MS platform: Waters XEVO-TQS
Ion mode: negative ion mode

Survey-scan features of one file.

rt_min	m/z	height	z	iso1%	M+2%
6.29	647.183	3.4e6	-	-	-
6.29	351.202	3.3e6	-	-	-
6.29	644.686	2.8e6	-	-	-
6.29	316.499	2.5e6	-	-	-
6.29	351.010	2.3e6	-	-	-
6.32	395.765	5.6e6	-	-	-
6.32	379.054	4.1e6	-	-	-
6.32	379.247	4.0e6	-	-	-
6.32	379.311	3.9e6	-	-	-
6.32	395.701	3.6e6	-	-	-
6.32	62.339	2.6e6	-	-	-
6.32	378.670	2.6e6	-	-	-
6.32	213.151	2.2e6	-	-	-
6.32	148.666	2.0e6	-	-	-
6.36	337.052	7.0e6	-	-	-
6.36	659.411	4.6e6	-	-	-
6.36	659.027	4.6e6	-	-	-
6.36	659.347	4.4e6	-	-	-
6.36	659.219	4.2e6	-	-	-
6.36	659.155	4.2e6	-	-	-
6.36	227.175	3.6e6	-	-	-
6.36	379.182	3.4e6	-	-	-
6.36	659.539	2.8e6	-	-	-
6.36	351.330	2.1e6	-	-	-
6.39	337.436	5.4e6	-	-	-
6.39	659.283	4.9e6	-	-	-
6.39	336.732	4.5e6	-	-	-
6.39	337.500	4.0e6	-	-	-
6.39	659.091	3.8e6	-	-	-
6.39	658.963	3.8e6	-	-	-
6.39	659.475	3.7e6	-	-	-
6.39	158.208	3.0e6	-	-	-
6.39	135.539	2.9e6	-	-	-
6.39	135.474	2.9e6	-	-	-
6.39	213.087	2.0e6	-	-	-
6.42	409.851	8.1e6	-	-	-
6.42	410.043	7.6e6	-	-	-
6.42	409.915	7.5e6	-	-	-
6.42	61.635	7.3e6	-	-	-
6.42	410.363	6.9e6	-	-	-
